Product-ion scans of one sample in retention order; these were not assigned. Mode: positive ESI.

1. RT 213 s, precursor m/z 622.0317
m/z	I %
622.026	100
595.235	11
558.015	15
503.154	12
478.087	10
414.096	9
397.161	10
358.408	9
337.159	10
277.184	10

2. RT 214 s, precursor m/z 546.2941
m/z	I %
546.291	37
456.129	14
410.194	17
367.118	14
328.962	15
302.200	100
287.119	14
226.098	14
201.165	13
175.083	15

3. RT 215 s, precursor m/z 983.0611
m/z	I %
922.985	17
922.011	100
855.092	14
727.501	14
660.030	14
601.539	18
563.112	16
548.474	15
495.187	16
337.926	14

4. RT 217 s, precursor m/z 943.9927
m/z	I %
943.992	100
940.989	17
734.707	15
649.627	19
600.470	14
566.943	16
470.705	17
424.463	22
319.040	17
266.084	18

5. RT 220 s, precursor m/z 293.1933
m/z	I %
277.075	16
263.107	16
257.115	37
250.095	21
248.117	53
248.070	16
234.089	15
230.108	100
212.099	46
194.090	17

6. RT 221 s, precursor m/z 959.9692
m/z	I %
957.991	100
950.513	19
768.124	17
633.105	19
630.008	13
623.164	14
565.046	13
470.359	20
293.140	14
284.093	13

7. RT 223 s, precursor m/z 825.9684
m/z	I %
825.969	100
536.334	7
493.601	5
419.157	7
376.897	6
346.056	9
339.033	8
333.036	9
301.132	7
209.046	8

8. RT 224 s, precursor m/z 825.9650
m/z	I %
825.962	100
823.022	5
822.006	5
693.948	3
631.041	3
600.262	4
488.227	3
487.977	3
464.776	3
440.455	3

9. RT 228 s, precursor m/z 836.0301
m/z	I %
836.026	39
809.012	22
807.999	100
751.061	13
641.568	15
572.759	13
547.260	15
450.033	14
322.104	13
210.120	13

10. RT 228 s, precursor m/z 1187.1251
m/z	I %
938.029	12
923.003	13
922.005	30
710.461	13
267.150	15
267.122	15
266.117	60
250.089	20
249.089	100
219.080	15

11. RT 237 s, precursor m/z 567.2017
m/z	I %
468.213	22
442.482	19
440.179	19
330.985	22
305.121	23
243.037	28
229.123	21
211.072	100
183.117	35
173.098	26

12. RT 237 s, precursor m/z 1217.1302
m/z	I %
1017.044	10
991.035	9
928.729	10
827.100	11
822.219	9
296.128	58
280.120	25
279.102	100
253.136	9
209.088	11

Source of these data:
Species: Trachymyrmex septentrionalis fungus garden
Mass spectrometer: maXis
Study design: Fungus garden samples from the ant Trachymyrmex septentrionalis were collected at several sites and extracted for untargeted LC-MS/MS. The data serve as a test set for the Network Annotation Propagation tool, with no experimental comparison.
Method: C18 reversed phase, ESI, maXis Q-TOF
Material: fungus garden
Extract: dichloromethane/methanol
Title: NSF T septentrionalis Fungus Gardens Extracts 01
